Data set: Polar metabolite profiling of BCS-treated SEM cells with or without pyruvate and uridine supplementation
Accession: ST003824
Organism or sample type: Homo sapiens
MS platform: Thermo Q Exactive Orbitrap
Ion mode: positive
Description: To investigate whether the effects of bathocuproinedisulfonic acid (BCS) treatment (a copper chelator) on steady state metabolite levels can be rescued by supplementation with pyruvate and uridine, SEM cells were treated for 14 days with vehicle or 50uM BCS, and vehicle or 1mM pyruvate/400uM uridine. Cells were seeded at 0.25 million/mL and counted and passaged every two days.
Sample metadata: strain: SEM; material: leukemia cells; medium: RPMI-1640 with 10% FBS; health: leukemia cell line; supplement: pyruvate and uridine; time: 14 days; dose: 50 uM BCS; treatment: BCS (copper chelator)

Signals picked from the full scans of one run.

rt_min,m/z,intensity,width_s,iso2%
9.94,716.151,1.7e5,15,-
9.94,491.088,1.5e5,12,-
9.94,272.999,1.2e5,10,-
9.94,329.060,7.6e4,33,-
9.94,611.178,7.3e4,54,-
9.94,95.101,7.0e4,36,-
9.94,207.159,5.6e4,474,-
9.94,537.165,5.3e4,56,-
9.94,285.093,4.0e4,12,-
9.94,71.085,4.0e4,15,-
9.96,530.054,2.5e5,13,-
9.96,543.026,1.8e5,12,-
9.96,172.071,1.7e5,18,-
9.96,376.024,1.1e5,9,-
9.96,309.078,9.4e4,7,-
9.96,134.117,9.3e4,43,-
9.96,378.067,8.7e4,10,-
9.96,379.105,7.9e4,10,-
9.96,140.010,7.7e4,22,-
9.96,73.065,6.9e4,252,-
9.96,340.987,6.0e4,9,-
9.96,291.129,5.9e4,7,-
9.96,583.045,4.5e4,6,-
9.96,230.174,4.5e4,9,-
9.99,475.093,3.6e5,13,-
9.99,195.003,1.9e5,12,-
9.99,149.059,1.4e5,616,-
9.99,250.999,1.3e5,60,-
9.99,174.204,1.0e5,494,-
9.99,310.111,7.8e4,23,-
9.99,708.504,6.3e4,21,-
9.99,159.113,5.5e4,15,-
9.99,238.091,5.2e4,12,-
9.99,180.102,4.3e4,16,-
9.99,309.128,4.3e4,6,-
10.01,258.109,3.6e5,6,-
10.01,84.044,3.6e5,12,-
10.01,154.074,3.2e5,6,-
10.01,278.086,2.3e5,20,-
10.01,249.107,1.9e5,6,-
10.01,444.377,1.1e5,129,-
10.01,196.060,9.8e4,12,-
10.01,271.103,7.6e4,16,-
10.01,478.097,6.2e4,10,-
10.01,299.111,5.6e4,62,-
10.01,328.123,4.8e4,10,-
10.01,87.044,4.0e4,13,-
10.04,448.046,1.3e5,12,-
10.04,214.071,9.5e4,21,-
10.04,134.081,7.4e4,13,-
10.04,269.210,6.8e4,69,-
10.04,253.066,6.5e4,24,-
10.04,160.096,5.3e4,74,-
10.04,664.453,4.4e4,81,-
10.04,116.143,4.3e4,13,-
10.04,759.213,4.0e4,414,-
10.04,415.078,4.0e4,10,-
10.04,647.454,3.9e4,47,-
10.06,128.143,4.0e5,157,-
10.06,215.055,9.7e4,14,-
10.06,239.128,8.8e4,511,-
10.06,511.095,7.4e4,6,-
10.06,112.050,6.3e4,20,-
10.06,159.149,6.1e4,77,-
10.06,181.083,5.9e4,10,-
10.06,280.102,5.8e4,12,-
10.06,190.071,5.7e4,10,-
10.06,159.157,5.2e4,19,-
10.06,133.101,4.6e4,21,-
10.06,221.138,4.4e4,410,-
10.06,172.169,3.6e4,26,-
10.09,120.065,4.7e5,15,-
10.09,102.128,4.6e5,152,-
10.09,205.081,3.6e5,9,-
10.09,276.118,2.5e5,9,-
10.09,275.134,2.0e5,9,-
10.09,303.081,1.9e5,14,-
10.09,431.070,1.5e5,11,-
10.09,253.104,1.4e5,100,-
10.09,143.154,1.0e5,510,-
10.09,273.119,8.4e4,12,-
10.09,436.064,6.6e4,12,-
10.09,72.044,6.6e4,16,-
10.09,722.503,5.6e4,50,-
10.09,203.175,5.4e4,108,-
10.09,231.073,5.1e4,9,-
10.09,234.108,5.0e4,9,-
10.09,286.116,4.8e4,30,-
10.09,173.164,4.7e4,16,-
10.09,464.371,4.5e4,21,-
10.09,326.252,4.1e4,247,-
10.09,137.096,3.9e4,15,-
10.09,237.196,3.8e4,167,-
10.11,450.017,4.2e5,20,-
10.11,320.059,4.0e5,14,-
10.11,459.068,2.3e5,16,-
10.11,166.063,1.5e5,8,-
10.11,337.086,1.3e5,29,-
10.11,178.071,1.0e5,12,-
10.11,284.196,9.5e4,36,-
10.11,338.340,8.9e4,20,-
10.11,166.077,8.4e4,9,-
10.11,295.112,8.2e4,27,-
10.11,276.070,7.9e4,20,-
10.11,384.092,7.5e4,11,-
10.11,611.095,7.4e4,17,-
10.11,214.180,6.9e4,143,-
10.11,642.028,6.4e4,14,-
10.11,256.029,6.2e4,20,-
10.11,128.034,6.2e4,14,-
10.11,167.068,6.1e4,9,-
10.11,196.126,6.1e4,107,-
10.11,294.081,5.0e4,17,-
10.11,208.085,4.9e4,9,-
10.11,215.016,4.7e4,8,-
10.11,176.055,4.7e4,13,-
10.11,465.990,4.2e4,9,-
10.11,185.164,3.6e4,14,-
10.14,320.107,3.7e5,11,-
10.14,174.039,3.5e5,14,-
10.14,325.041,2.4e5,11,-
10.14,224.076,2.2e5,26,-
10.14,337.030,1.5e5,14,-
10.14,296.063,1.1e5,11,-
10.14,212.043,9.7e4,8,-
10.14,156.029,9.4e4,20,-
10.14,506.012,7.8e4,20,-
10.14,855.056,7.7e4,11,-
10.14,239.065,7.4e4,15,-
10.14,491.031,6.8e4,14,-
10.14,129.018,6.5e4,23,-
10.14,131.034,6.3e4,18,-
10.14,431.382,6.0e4,47,-
10.14,211.169,6.0e4,357,-
10.14,249.000,5.9e4,6,-
10.14,213.087,5.6e4,11,-
10.14,208.044,5.6e4,20,-
10.14,228.071,5.5e4,8,-
10.14,190.034,5.1e4,14,-
10.14,451.048,4.9e4,11,-
10.14,174.112,4.8e4,201,-
10.14,177.148,4.7e4,253,-
10.14,368.262,4.3e4,124,-
10.14,155.129,4.0e4,18,-
10.14,160.060,4.0e4,68,-
10.16,235.056,8.1e4,21,-
10.16,204.081,6.4e4,9,-
10.16,450.004,6.2e4,9,-
10.16,296.096,5.6e4,18,-
10.16,315.057,5.2e4,6,-
10.16,178.159,4.9e4,110,-
10.16,441.016,4.8e4,14,-
10.16,209.077,4.4e4,39,-
10.16,235.169,4.0e4,101,-
10.19,422.034,2.8e5,11,-
10.19,625.109,2.5e5,14,-
10.19,178.122,1.4e5,118,-
10.19,323.107,1.3e5,17,-
10.19,451.117,1.2e5,11,-
10.19,298.077,8.3e4,12,-
10.19,112.039,7.2e4,44,-
10.19,97.028,7.0e4,8,-
10.19,446.092,6.8e4,8,-
10.19,141.018,6.2e4,20,-
10.19,414.058,5.3e4,12,-
10.19,760.575,4.4e4,30,-
10.19,319.019,4.4e4,12,-
10.19,313.175,4.2e4,96,-
10.19,451.020,4.1e4,20,-
10.19,98.096,4.0e4,93,-
10.19,126.128,3.9e4,43,-
10.19,381.041,3.8e4,12,-
10.21,136.062,5.7e5,52,-
10.21,144.065,5.1e5,11,-
10.21,191.066,4.7e5,21,-
10.21,405.007,3.5e5,12,-
10.21,168.065,3.4e5,11,-
10.21,230.065,2.7e5,20,-
10.21,348.068,2.1e5,17,-
10.21,126.055,1.3e5,15,-
10.21,360.112,1.2e5,20,-
10.21,319.075,1.0e5,20,-
10.21,79.021,9.5e4,510,-
10.21,322.016,9.3e4,17,-
10.21,121.086,9.1e4,479,-
10.21,260.052,9.0e4,9,-
10.21,426.988,7.4e4,14,-
10.21,141.040,7.1e4,14,-
10.21,173.055,6.9e4,35,-
10.21,225.071,5.3e4,11,-
10.21,127.039,5.1e4,6,-
10.21,791.147,4.5e4,8,-
10.21,212.084,4.1e4,12,-
10.21,189.123,3.9e4,15,-
10.24,652.048,2.4e5,14,-
10.24,324.057,1.1e5,11,-
10.24,646.039,1.0e5,12,-
10.24,255.064,1.0e5,11,-
10.24,305.144,5.5e4,8,-
10.24,263.049,4.4e4,9,-
10.26,350.070,1.9e5,34,-
10.26,615.148,1.4e5,11,-
10.26,322.075,5.4e4,17,-
10.26,352.319,3.8e4,190,-
10.26,162.112,3.6e4,17,-
10.31,365.067,2.0e5,23,-
10.31,255.008,1.2e5,32,-
10.31,174.998,5.2e4,21,-
10.31,156.987,3.8e4,14,-
10.31,129.066,3.7e4,46,-
10.31,236.998,3.6e4,23,-
10.34,241.031,1.9e5,11,-
10.34,757.080,1.2e5,11,-
10.34,235.092,1.0e5,17,-
10.34,251.040,6.3e4,9,-
10.34,248.041,5.2e4,8,-
10.34,89.071,3.6e4,310,-
10.36,231.097,5.6e5,12,-
10.36,248.076,1.4e5,12,-
10.36,271.027,6.6e4,12,-
10.36,213.048,4.3e4,6,-
10.36,128.107,3.8e4,41,-
10.39,88.112,4.9e5,115,-
10.39,231.011,3.6e5,11,-
10.39,270.058,9.0e4,11,-
10.39,248.123,7.3e4,15,-
10.39,190.992,7.0e4,11,-
10.39,414.075,4.1e4,6,-
10.42,209.003,1.4e5,12,-
10.42,252.992,7.9e4,14,-
10.42,187.071,7.1e4,12,-
10.42,347.165,6.0e4,11,-
10.42,363.052,4.0e4,11,-
10.44,349.052,5.4e4,9,-
10.44,274.974,4.5e4,11,-
10.44,204.134,4.1e4,17,-
10.49,221.076,1.7e5,17,-
10.49,232.140,1.3e5,15,-
10.49,129.138,1.1e5,18,-
10.49,164.008,1.0e5,14,-
10.49,332.060,8.2e4,34,-
10.49,220.003,5.2e4,14,-
10.49,176.139,4.5e4,41,-
10.49,219.174,3.9e4,18,-
10.52,146.165,3.5e5,18,-
10.52,142.026,3.2e5,17,-
10.52,390.062,1.4e5,43,-
10.52,243.964,5.0e4,9,-
10.52,241.985,4.6e4,9,-
10.52,221.003,4.3e4,9,-
10.60,89.107,1.2e5,29,-
10.60,262.103,1.0e5,35,-
10.62,335.072,2.7e5,11,-
10.62,245.112,9.4e4,9,-
10.62,319.159,8.4e4,11,-
10.62,357.054,6.8e4,9,-
10.62,70.065,6.3e4,12,-
10.62,164.091,5.2e4,41,-
10.62,402.032,4.1e4,14,-
10.62,297.003,4.0e4,11,-
10.62,294.226,3.8e4,449,-
10.62,449.336,3.6e4,11,-
10.65,266.087,5.5e4,17,-
10.65,307.025,5.5e4,15,-
10.65,243.026,4.9e4,9,-
10.65,185.070,4.3e4,11,-
10.65,124.999,4.3e4,29,-
10.65,301.069,4.2e4,14,-
10.65,385.002,4.2e4,12,-
10.67,232.042,4.0e5,15,-
10.67,234.077,3.7e5,15,-
10.67,281.029,2.9e5,11,-
10.67,290.145,2.5e5,11,-
10.67,248.087,2.0e5,11,-
10.67,230.027,1.8e5,12,-
10.67,383.114,1.3e5,9,-
10.67,391.100,1.1e5,9,-
10.67,261.120,1.0e5,14,-
10.67,475.093,9.7e4,11,-
10.67,233.026,8.1e4,14,-
10.67,184.064,7.7e4,14,-
10.67,250.050,7.5e4,29,-
10.67,338.075,6.9e4,8,-
10.67,368.080,6.6e4,58,-
10.67,184.066,6.4e4,12,-
10.67,387.069,6.0e4,9,-
10.67,283.018,5.2e4,12,-
10.67,219.026,5.2e4,8,-
10.67,246.000,4.8e4,14,-
10.67,260.043,4.7e4,14,-
10.67,263.041,4.4e4,12,-
10.67,289.052,4.3e4,17,-
10.67,386.144,4.0e4,6,-
10.67,305.108,3.9e4,6,-
10.70,214.032,1.5e5,15,-
10.70,262.139,1.1e5,12,-
10.70,369.052,8.6e4,12,-
10.70,244.066,8.4e4,12,-
10.70,301.015,7.0e4,12,-
10.70,365.008,6.8e4,11,-
10.70,170.057,6.7e4,18,-
10.70,285.093,6.7e4,17,-
10.70,337.060,5.7e4,8,-
10.70,398.991,5.5e4,9,-
10.70,130.122,4.6e4,107,-
10.70,364.097,4.2e4,23,-
10.70,106.086,4.0e4,118,-
10.70,319.019,3.9e4,8,-
10.70,198.097,3.5e4,9,-
10.72,299.036,3.0e5,11,-
10.72,184.048,2.6e5,9,-
10.72,315.010,9.6e4,9,-
10.72,347.057,9.0e4,20,-
10.72,386.991,5.0e4,9,-
10.72,178.993,4.6e4,11,-
10.72,186.112,3.6e4,57,-
10.72,149.063,3.6e4,9,-
10.72,324.091,3.6e4,11,-
10.75,347.070,8.4e4,27,-
10.75,304.160,7.1e4,11,-
10.75,294.081,4.9e4,21,-
10.77,277.054,1.2e5,12,-
10.77,142.948,1.0e5,17,-
10.77,273.071,9.8e4,14,-
10.80,322.112,9.4e4,12,-
10.82,389.128,6.0e4,11,-
10.85,447.066,5.0e5,12,-
10.85,324.057,2.7e5,11,-
10.85,346.039,1.0e5,9,-
10.85,469.047,6.3e4,9,-
10.85,112.050,5.1e4,17,-
10.85,171.005,5.0e4,12,-
10.85,185.153,3.7e4,31,-
10.88,164.128,8.9e4,34,-
10.90,252.992,4.2e5,12,-
10.90,181.008,2.5e5,12,-
10.90,482.995,1.0e5,12,-
10.90,414.949,7.2e4,9,-
10.90,461.000,6.3e4,9,-
10.90,165.051,6.1e4,20,-
10.90,276.154,4.7e4,8,-
10.90,196.982,4.4e4,9,-
10.90,436.930,3.6e4,6,-
10.93,389.078,1.7e5,12,-
10.93,340.085,9.6e4,14,-
10.93,268.966,8.6e4,12,-
10.93,468.999,7.3e4,9,-
10.93,476.978,7.1e4,11,-
10.93,200.041,6.0e4,17,-
10.93,261.071,5.9e4,9,-
10.93,392.967,5.8e4,9,-
10.93,348.054,4.6e4,11,-
10.93,366.064,4.2e4,20,-
10.95,192.050,1.7e5,14,-
10.95,337.030,1.5e5,12,-
10.95,447.017,1.4e5,8,-
10.95,454.996,1.2e5,9,-
10.95,205.081,1.2e5,9,-
10.95,273.036,1.0e5,9,-
10.95,276.070,4.6e4,15,-
10.95,319.019,4.2e4,9,-
10.95,212.149,4.0e4,456,-
10.95,214.071,3.8e4,23,-
10.98,246.984,2.9e5,11,-
10.98,367.096,2.4e5,34,-
10.98,442.061,1.6e5,9,-
10.98,313.065,1.5e5,14,-
10.98,349.086,1.3e5,15,-
10.98,462.991,6.7e4,9,-
10.98,254.087,5.6e4,12,-
10.98,225.071,5.4e4,9,-
10.98,190.034,5.1e4,14,-
10.98,324.091,4.5e4,8,-
10.98,304.065,4.3e4,9,-
10.98,257.076,4.3e4,14,-
10.98,322.075,4.2e4,18,-
10.98,383.011,4.0e4,6,-
10.98,291.082,3.8e4,9,-
11.00,365.080,5.5e5,17,-
11.00,331.076,1.1e5,14,-
11.00,611.020,7.5e4,15,-
11.00,278.086,7.3e4,14,-
11.00,303.081,6.4e4,14,-
11.00,260.196,6.2e4,17,-
11.00,208.045,5.6e4,12,-
11.00,216.018,5.5e4,20,-
11.00,334.076,5.3e4,8,-
11.00,441.065,4.9e4,6,-
11.00,212.087,4.3e4,14,-
11.03,589.041,2.6e5,15,-
11.03,489.083,5.2e4,32,-
11.03,775.945,4.7e4,17,-
11.03,255.074,3.7e4,119,-
11.03,647.453,3.6e4,37,-
11.05,737.989,5.5e5,15,20
11.05,627.944,2.1e5,17,16
11.05,753.962,1.5e5,15,-
11.05,759.967,1.3e5,18,-
11.05,567.966,1.1e5,21,-
11.05,567.059,1.0e5,12,-
